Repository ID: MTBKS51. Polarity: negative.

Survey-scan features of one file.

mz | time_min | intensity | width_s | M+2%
859.603 | 17.25 | 4.0e1 | 5 | -
1045.752 | 17.25 | 2.0e1 | 6 | -
931.659 | 17.26 | 4.6e1 | 9 | -
913.679 | 17.26 | 3.6e1 | 2 | -
1007.732 | 17.26 | 2.8e1 | 3 | -
137.887 | 17.26 | 2.0e1 | 8 | -
992.703 | 17.26 | 1.6e1 | 4 | -
830.602 | 17.27 | 4.2e1 | 5 | -
921.651 | 17.27 | 2.3e1 | 6 | -
1240.872 | 17.27 | 2.1e1 | 9 | -
1033.733 | 17.27 | 1.9e1 | 6 | -
775.575 | 17.28 | 2.4e1 | 9 | -
939.677 | 17.28 | 2.4e1 | 4 | -
796.396 | 17.28 | 1.7e1 | 8 | -
681.522 | 17.28 | 3.5e1 | 5 | -
714.504 | 17.28 | 2.9e1 | 5 | -
218.826 | 17.28 | 2.6e1 | 5 | -
984.744 | 17.28 | 1.9e1 | 5 | -
235.815 | 17.28 | 1.6e1 | 6 | -
339.200 | 17.28 | 1.5e1 | 6 | -
1123.825 | 17.29 | 3.8e1 | 10 | -
1118.834 | 17.29 | 3.0e1 | 8 | -
925.230 | 17.29 | 2.5e1 | 9 | -
1144.810 | 17.29 | 2.0e1 | 5 | -
1102.786 | 17.29 | 1.8e1 | 6 | -
549.460 | 17.29 | 1.4e1 | 5 | -
1035.742 | 17.30 | 3.1e1 | 8 | -
1103.801 | 17.30 | 3.0e1 | 9 | -
1089.804 | 17.30 | 2.4e1 | 5 | -
997.785 | 17.30 | 2.4e1 | 6 | -
781.627 | 17.30 | 1.9e1 | 3 | -
706.490 | 17.31 | 2.5e1 | 4 | -
877.641 | 17.31 | 1.9e1 | 3 | -
101.931 | 17.32 | 5.9e1 | 48 | -
485.288 | 17.32 | 5.1e1 | 11 | -
923.699 | 17.32 | 3.9e1 | 6 | -
945.675 | 17.32 | 3.1e1 | 5 | -
1006.723 | 17.32 | 2.7e1 | 6 | -
937.609 | 17.32 | 1.7e1 | 4 | -
903.672 | 17.33 | 6.2e1 | 3 | -
482.337 | 17.33 | 5.4e1 | 3 | -
860.636 | 17.33 | 4.3e1 | 5 | -
1079.808 | 17.33 | 3.4e1 | 3 | -
672.495 | 17.33 | 2.7e1 | 4 | -
1240.899 | 17.33 | 2.2e1 | 4 | -
802.603 | 17.34 | 2.3e1 | 4 | -
218.822 | 17.34 | 2.6e1 | 6 | -
201.852 | 17.34 | 2.5e1 | 5 | -
489.402 | 17.34 | 1.9e1 | 4 | -
787.571 | 17.35 | 4.4e1 | 7 | -
883.670 | 17.35 | 1.9e1 | 3 | -
920.670 | 17.36 | 5.1e1 | 13 | -
1151.860 | 17.36 | 2.7e1 | 7 | -
1253.880 | 17.36 | 2.3e1 | 9 | -
796.590 | 17.36 | 2.3e1 | 6 | -
1023.739 | 17.36 | 2.1e1 | 7 | -
184.863 | 17.36 | 2.0e1 | 10 | -
806.636 | 17.36 | 1.8e1 | 3 | -
755.460 | 17.36 | 1.7e1 | 7 | -
978.706 | 17.36 | 1.5e1 | 4 | -
868.595 | 17.36 | 1.2e1 | 4 | -
1049.784 | 17.37 | 5.2e1 | 12 | -
719.511 | 17.37 | 3.2e1 | 4 | -
236.816 | 17.37 | 2.6e1 | 6 | -
799.576 | 17.37 | 2.6e1 | 4 | -
293.173 | 17.37 | 2.2e1 | 5 | -
1240.868 | 17.37 | 2.2e1 | 8 | -
1255.849 | 17.37 | 1.9e1 | 5 | -
796.614 | 17.37 | 1.7e1 | 6 | -
1050.770 | 17.38 | 4.5e1 | 8 | -
1139.783 | 17.38 | 2.2e1 | 4 | -
805.608 | 17.39 | 3.6e1 | 6 | -
1036.741 | 17.39 | 2.3e1 | 4 | -
807.648 | 17.39 | 2.2e1 | 5 | -
982.771 | 17.39 | 2.2e1 | 7 | -
1043.735 | 17.39 | 1.7e1 | 3 | -
155.865 | 17.39 | 1.6e1 | 6 | -
727.502 | 17.39 | 4.9e1 | 7 | -
831.613 | 17.39 | 4.6e1 | 5 | -
1154.835 | 17.39 | 2.7e1 | 5 | -
905.682 | 17.39 | 1.9e1 | 6 | -
117.924 | 17.40 | 5.9e1 | 29 | -
847.625 | 17.40 | 5.7e1 | 4 | -
164.840 | 17.40 | 2.9e1 | 5 | -
953.676 | 17.40 | 2.6e1 | 5 | -
1066.794 | 17.40 | 2.2e1 | 4 | -
585.348 | 17.40 | 1.9e1 | 4 | -
1141.800 | 17.40 | 1.7e1 | 5 | -
980.712 | 17.40 | 1.3e1 | 3 | -
859.630 | 17.41 | 6.2e1 | 5 | -
655.505 | 17.41 | 6.0e1 | 6 | -
945.676 | 17.41 | 2.4e1 | 4 | -
833.604 | 17.41 | 2.1e1 | 7 | -
1077.799 | 17.42 | 6.0e1 | 12 | -
937.657 | 17.42 | 4.5e1 | 4 | -
795.586 | 17.42 | 3.3e1 | 11 | -
235.821 | 17.42 | 1.5e1 | 5 | -
118.900 | 17.43 | 4.0e1 | 12 | -
1007.738 | 17.43 | 2.7e1 | 6 | -
829.595 | 17.43 | 2.0e1 | 5 | -
781.610 | 17.44 | 3.2e1 | 3 | -
932.681 | 17.44 | 2.7e1 | 3 | -
1129.831 | 17.44 | 2.0e1 | 4 | -
809.609 | 17.44 | 1.7e1 | 5 | -
249.149 | 17.44 | 1.5e1 | 4 | -
164.834 | 17.45 | 3.4e1 | 11 | -
120.897 | 17.45 | 1.5e1 | 10 | -
628.435 | 17.45 | 1.4e1 | 6 | -
527.438 | 17.45 | 4.8e1 | 12 | -
1009.712 | 17.45 | 2.8e1 | 5 | -
728.516 | 17.45 | 2.8e1 | 5 | -
574.438 | 17.46 | 2.2e1 | 4 | -
264.167 | 17.46 | 2.0e1 | 6 | -
1025.714 | 17.46 | 2.0e1 | 4 | -
711.517 | 17.47 | 6.0e1 | 9 | -
803.552 | 17.47 | 3.0e1 | 3 | -
483.342 | 17.47 | 2.0e1 | 5 | -
1156.796 | 17.47 | 1.9e1 | 3 | -
792.586 | 17.47 | 1.7e1 | 5 | -
1081.776 | 17.48 | 1.7e1 | 4 | -
1162.823 | 17.48 | 1.4e1 | 7 | -
102.930 | 17.48 | 1.3e1 | 4 | -
711.506 | 17.49 | 5.1e1 | 19 | -
627.447 | 17.49 | 3.4e1 | 6 | -
805.615 | 17.49 | 3.4e1 | 3 | -
184.857 | 17.49 | 2.3e1 | 4 | -
1163.814 | 17.49 | 2.1e1 | 4 | -
796.614 | 17.49 | 2.0e1 | 4 | -
961.697 | 17.49 | 1.4e1 | 3 | -
890.657 | 17.50 | 3.9e1 | 7 | -
1239.894 | 17.50 | 3.3e1 | 4 | -
1440.039 | 17.50 | 1.7e1 | 4 | -
218.822 | 17.50 | 3.4e1 | 4 | -
1151.828 | 17.50 | 2.7e1 | 3 | -
957.715 | 17.50 | 1.9e1 | 4 | -
700.509 | 17.51 | 4.5e1 | 5 | -
925.217 | 17.51 | 2.7e1 | 6 | -
967.704 | 17.51 | 2.0e1 | 4 | -
1047.776 | 17.51 | 2.0e1 | 8 | -
1087.781 | 17.51 | 1.9e1 | 4 | -
479.327 | 17.52 | 6.2e1 | 6 | -
573.437 | 17.52 | 5.6e1 | 5 | -
991.745 | 17.52 | 2.9e1 | 3 | -
715.485 | 17.52 | 2.7e1 | 3 | -
984.773 | 17.52 | 2.0e1 | 4 | -
1107.825 | 17.53 | 5.8e1 | 9 | -
1049.766 | 17.53 | 4.4e1 | 5 | -
789.575 | 17.53 | 3.9e1 | 3 | -
829.608 | 17.53 | 2.2e1 | 7 | -
1140.821 | 17.53 | 1.8e1 | 4 | -
952.723 | 17.53 | 1.7e1 | 6 | -
199.802 | 17.54 | 6.1e1 | 10 | -
117.923 | 17.54 | 5.1e1 | 19 | -
1064.780 | 17.54 | 4.3e1 | 7 | -
1145.813 | 17.54 | 3.4e1 | 6 | -
1007.715 | 17.54 | 2.9e1 | 2 | -
713.168 | 17.54 | 2.6e1 | 4 | -
905.694 | 17.54 | 2.0e1 | 3 | -
486.279 | 17.54 | 1.8e1 | 6 | -
1109.838 | 17.54 | 1.3e1 | 4 | -
930.670 | 17.55 | 5.4e1 | 6 | -
904.656 | 17.55 | 3.7e1 | 4 | -
468.314 | 17.55 | 2.4e1 | 3 | -
236.812 | 17.55 | 2.2e1 | 5 | -
911.732 | 17.56 | 6.1e1 | 14 | -
900.664 | 17.56 | 4.8e1 | 3 | -
959.702 | 17.56 | 1.7e1 | 5 | -
1131.833 | 17.56 | 2.9e1 | 9 | -
1153.819 | 17.57 | 3.1e1 | 3 | -
1117.842 | 17.57 | 2.8e1 | 7 | -
907.667 | 17.58 | 2.7e1 | 4 | -
767.613 | 17.58 | 1.9e1 | 4 | -
788.560 | 17.59 | 3.5e1 | 6 | -
1077.813 | 17.60 | 4.3e1 | 6 | -
452.337 | 17.60 | 4.2e1 | 4 | -
931.673 | 17.60 | 3.7e1 | 6 | -
1008.745 | 17.60 | 2.3e1 | 7 | -
925.235 | 17.60 | 2.1e1 | 10 | -
225.798 | 17.61 | 6.2e1 | 5 | -
1091.798 | 17.61 | 2.6e1 | 5 | -
214.830 | 17.61 | 2.2e1 | 4 | -
221.803 | 17.61 | 6.3e1 | 5 | -
991.709 | 17.61 | 3.3e1 | 4 | -
349.240 | 17.61 | 2.8e1 | 7 | -
941.723 | 17.61 | 2.1e1 | 5 | -
1037.763 | 17.61 | 2.1e1 | 4 | -
1161.854 | 17.61 | 1.8e1 | 3 | -
957.685 | 17.62 | 2.9e1 | 4 | -
949.700 | 17.62 | 2.2e1 | 5 | -
125.901 | 17.63 | 6.0e1 | 6 | -
860.593 | 17.63 | 3.1e1 | 5 | -
921.634 | 17.63 | 2.0e1 | 3 | -
984.758 | 17.63 | 1.8e1 | 4 | -
1107.823 | 17.64 | 6.1e1 | 10 | -
924.692 | 17.64 | 3.3e1 | 8 | -
712.503 | 17.64 | 2.5e1 | 4 | -
1127.769 | 17.64 | 2.3e1 | 4 | -
944.694 | 17.64 | 2.0e1 | 4 | -
935.667 | 17.64 | 1.7e1 | 3 | -
673.475 | 17.64 | 1.7e1 | 5 | -
485.280 | 17.65 | 5.9e1 | 10 | -
711.518 | 17.65 | 5.7e1 | 10 | -
452.335 | 17.65 | 5.2e1 | 3 | -
931.684 | 17.65 | 4.4e1 | 3 | -
1089.801 | 17.65 | 3.3e1 | 3 | -
731.498 | 17.65 | 3.3e1 | 5 | -
703.500 | 17.65 | 2.8e1 | 11 | -
1022.731 | 17.65 | 2.3e1 | 3 | -
482.330 | 17.65 | 2.3e1 | 3 | -
164.837 | 17.65 | 1.7e1 | 5 | -
249.146 | 17.65 | 1.6e1 | 5 | -
234.820 | 17.66 | 5.7e1 | 9 | -
1080.770 | 17.66 | 1.9e1 | 5 | -
863.613 | 17.66 | 1.8e1 | 3 | -
908.659 | 17.66 | 1.5e1 | 3 | -
861.597 | 17.67 | 4.2e1 | 5 | -
846.621 | 17.67 | 3.9e1 | 4 | -
795.593 | 17.67 | 2.9e1 | 8 | -
114.936 | 17.67 | 2.1e1 | 7 | -
153.867 | 17.67 | 1.5e1 | 5 | -
1063.790 | 17.67 | 4.8e1 | 8 | -
787.442 | 17.67 | 1.7e1 | 4 | -
918.660 | 17.68 | 5.5e1 | 5 | -
195.813 | 17.68 | 3.7e1 | 4 | -
938.684 | 17.68 | 2.5e1 | 5 | -
200.857 | 17.69 | 6.1e1 | 8 | -
1077.783 | 17.69 | 4.6e1 | 3 | -
843.571 | 17.69 | 2.2e1 | 5 | -
467.323 | 17.70 | 5.6e1 | 7 | -
655.505 | 17.70 | 5.5e1 | 6 | -
1000.786 | 17.70 | 4.5e1 | 9 | -
797.392 | 17.70 | 4.4e1 | 6 | -
890.659 | 17.70 | 2.6e1 | 3 | -
946.675 | 17.70 | 2.2e1 | 4 | -
926.211 | 17.70 | 1.7e1 | 7 | -
629.451 | 17.71 | 4.5e1 | 5 | -
671.516 | 17.71 | 3.8e1 | 6 | -
1150.837 | 17.71 | 3.4e1 | 7 | -
860.619 | 17.71 | 2.7e1 | 4 | -
125.927 | 17.71 | 2.5e1 | 6 | -
799.402 | 17.71 | 1.9e1 | 3 | -
914.672 | 17.72 | 2.4e1 | 4 | -
797.603 | 17.72 | 2.1e1 | 4 | -
717.491 | 17.72 | 1.8e1 | 4 | -
1136.837 | 17.72 | 3.5e1 | 6 | -
1131.829 | 17.72 | 2.9e1 | 4 | -
1253.881 | 17.72 | 2.4e1 | 6 | -
741.496 | 17.72 | 2.3e1 | 5 | -
509.335 | 17.72 | 1.9e1 | 9 | -
137.892 | 17.73 | 3.2e1 | 14 | -
1085.789 | 17.73 | 1.9e1 | 3 | -
1080.810 | 17.73 | 1.5e1 | 3 | -
918.676 | 17.74 | 5.1e1 | 3 | -
118.898 | 17.74 | 4.6e1 | 3 | -
904.667 | 17.74 | 3.8e1 | 5 | -
765.595 | 17.74 | 2.6e1 | 4 | -
485.283 | 17.75 | 5.3e1 | 5 | -
437.339 | 17.75 | 4.4e1 | 5 | -
1143.819 | 17.75 | 3.2e1 | 3 | -
924.707 | 17.75 | 3.0e1 | 3 | -
920.681 | 17.75 | 2.1e1 | 5 | -
481.328 | 17.76 | 6.1e1 | 5 | -
1077.801 | 17.76 | 5.3e1 | 4 | -
495.327 | 17.76 | 5.0e1 | 7 | -
900.687 | 17.76 | 4.3e1 | 6 | -
162.837 | 17.76 | 4.2e1 | 6 | -
1049.781 | 17.76 | 3.5e1 | 6 | -
1154.840 | 17.76 | 2.3e1 | 3 | -
884.633 | 17.76 | 1.9e1 | 4 | -
1115.807 | 17.76 | 1.2e1 | 6 | -
452.336 | 17.77 | 4.0e1 | 3 | -
701.492 | 17.77 | 3.0e1 | 5 | -
874.674 | 17.77 | 2.6e1 | 6 | -
796.626 | 17.77 | 1.6e1 | 4 | -
144.923 | 17.78 | 3.9e1 | 11 | -
1155.805 | 17.78 | 2.1e1 | 2 | -
904.688 | 17.78 | 4.2e1 | 5 | -
1037.766 | 17.78 | 3.4e1 | 4 | -
195.810 | 17.79 | 4.3e1 | 4 | -
1071.754 | 17.79 | 1.6e1 | 5 | -
147.903 | 17.83 | 6.1e1 | 3 | -
190.832 | 17.84 | 3.6e1 | 3 | -
163.844 | 17.86 | 6.3e1 | 9 | -
262.768 | 17.87 | 3.6e1 | 3 | -
126.979 | 17.87 | 2.0e1 | 4 | -
176.829 | 17.88 | 4.5e1 | 6 | -
271.735 | 17.88 | 4.5e1 | 3 | -
286.721 | 17.88 | 2.9e1 | 2 | -
281.762 | 17.89 | 3.1e1 | 4 | -
300.720 | 17.89 | 2.2e1 | 4 | -
358.715 | 17.90 | 2.4e1 | 3 | -
207.829 | 17.92 | 5.0e1 | 6 | -
129.871 | 17.93 | 2.8e1 | 5 | -
368.756 | 17.93 | 1.7e1 | 4 | -
136.872 | 17.94 | 5.7e1 | 8 | -
289.793 | 17.94 | 3.8e1 | 5 | -
404.722 | 17.94 | 3.1e1 | 4 | -
749.538 | 17.94 | 2.6e1 | 5 | -
656.687 | 17.94 | 1.9e1 | 5 | -
735.508 | 17.94 | 1.6e1 | 5 | -
190.930 | 17.94 | 5.5e1 | 3 | -
138.905 | 17.94 | 2.7e1 | 6 | -
182.856 | 17.94 | 2.0e1 | 8 | -
425.692 | 17.94 | 1.8e1 | 5 | -
253.836 | 17.95 | 5.8e1 | 10 | -
527.685 | 17.95 | 2.7e1 | 5 | -
165.841 | 17.95 | 2.1e1 | 6 | -
654.644 | 17.96 | 2.5e1 | 4 | -
215.863 | 17.96 | 2.2e1 | 3 | -
102.912 | 17.96 | 1.5e1 | 4 | -
634.578 | 17.96 | 1.3e1 | 4 | -
560.666 | 17.97 | 4.3e1 | 8 | -
252.826 | 17.97 | 4.2e1 | 5 | -
531.686 | 17.97 | 3.5e1 | 4 | -
326.756 | 17.97 | 3.1e1 | 3 | -
459.744 | 17.97 | 2.7e1 | 8 | -
451.723 | 17.97 | 2.6e1 | 4 | -
562.676 | 17.97 | 2.4e1 | 4 | -
642.635 | 17.98 | 2.3e1 | 4 | -
436.717 | 17.98 | 1.9e1 | 5 | -
566.700 | 17.99 | 3.3e1 | 4 | -
578.683 | 17.99 | 2.1e1 | 4 | -
170.868 | 18.00 | 3.3e1 | 3 | -
129.880 | 18.00 | 2.6e1 | 3 | -
658.636 | 18.00 | 2.3e1 | 7 | -
486.678 | 18.00 | 2.1e1 | 6 | -
675.587 | 18.00 | 1.5e1 | 6 | -
137.900 | 18.00 | 1.5e1 | 5 | -
188.926 | 18.00 | 1.1e1 | 4 | -
541.713 | 18.00 | 4.2e1 | 9 | -
172.871 | 18.00 | 3.7e1 | 4 | -
182.890 | 18.00 | 2.4e1 | 8 | -
243.805 | 18.00 | 1.7e1 | 5 | -
469.771 | 18.01 | 3.8e1 | 7 | -
533.699 | 18.01 | 3.2e1 | 7 | -
117.931 | 18.01 | 2.0e1 | 7 | -
347.796 | 18.01 | 2.0e1 | 5 | -
800.559 | 18.01 | 1.7e1 | 4 | -
174.876 | 18.02 | 5.0e1 | 18 | -
379.782 | 18.02 | 3.6e1 | 5 | -
523.700 | 18.02 | 3.1e1 | 4 | -
671.625 | 18.02 | 2.6e1 | 4 | -
572.691 | 18.02 | 2.2e1 | 2 | -
478.685 | 18.02 | 2.1e1 | 3 | -
425.787 | 18.02 | 1.1e1 | 5 | -
129.936 | 18.02 | 7.1e0 | 5 | -
759.565 | 18.03 | 2.2e1 | 4 | -
287.800 | 18.03 | 2.0e1 | 4 | -
593.658 | 18.03 | 1.6e1 | 5 | -
274.861 | 18.03 | 1.5e1 | 6 | -
331.791 | 18.03 | 1.2e1 | 4 | -
372.777 | 18.03 | 1.2e1 | 3 | -
568.684 | 18.04 | 3.1e1 | 4 | -
669.629 | 18.04 | 1.6e1 | 6 | -
145.930 | 18.05 | 4.8e1 | 16 | -
424.781 | 18.05 | 4.3e1 | 3 | -
687.625 | 18.05 | 2.6e1 | 5 | -
290.799 | 18.05 | 2.4e1 | 8 | -
190.876 | 18.05 | 1.9e1 | 3 | -
129.879 | 18.05 | 1.8e1 | 6 | -
527.690 | 18.05 | 1.7e1 | 4 | -
684.612 | 18.05 | 1.5e1 | 5 | -
618.662 | 18.05 | 1.3e1 | 7 | -
216.865 | 18.05 | 1.3e1 | 5 | -
218.868 | 18.05 | 4.9e1 | 15 | -
642.620 | 18.05 | 2.9e1 | 4 | -
529.698 | 18.05 | 1.9e1 | 6 | -
535.675 | 18.05 | 1.7e1 | 3 | -
494.701 | 18.05 | 1.4e1 | 5 | -
186.867 | 18.05 | 1.4e1 | 5 | -
132.866 | 18.05 | 1.3e1 | 5 | -
453.780 | 18.06 | 4.8e1 | 9 | -
554.705 | 18.06 | 1.6e1 | 8 | -
630.671 | 18.06 | 1.1e1 | 3 | -
456.741 | 18.06 | 9.1e0 | 6 | -
138.904 | 18.07 | 2.1e1 | 4 | -
436.733 | 18.07 | 1.8e1 | 5 | -
186.874 | 18.07 | 1.4e1 | 6 | -
571.720 | 18.07 | 1.0e1 | 5 | -
525.719 | 18.08 | 3.0e1 | 4 | -
582.707 | 18.08 | 2.0e1 | 12 | -
650.624 | 18.08 | 1.5e1 | 7 | -
732.630 | 18.08 | 1.3e1 | 3 | -
174.831 | 18.08 | 1.1e1 | 4 | -
424.773 | 18.09 | 4.7e1 | 4 | -
336.852 | 18.09 | 2.6e1 | 4 | -
533.715 | 18.09 | 1.9e1 | 4 | -
496.704 | 18.09 | 1.9e1 | 4 | -
523.723 | 18.09 | 1.6e1 | 5 | -
105.935 | 18.10 | 1.2e1 | 11 | -
716.635 | 18.11 | 2.1e1 | 4 | -
713.603 | 18.11 | 9.0e0 | 5 | -
352.856 | 18.11 | 2.8e1 | 6 | -
497.705 | 18.11 | 1.4e1 | 7 | -
375.771 | 18.11 | 1.2e1 | 6 | -
230.866 | 18.11 | 1.1e1 | 3 | -
606.668 | 18.11 | 7.1e0 | 6 | -
424.782 | 18.12 | 3.2e1 | 5 | -
568.698 | 18.12 | 2.3e1 | 5 | -
136.872 | 18.12 | 1.6e1 | 3 | -
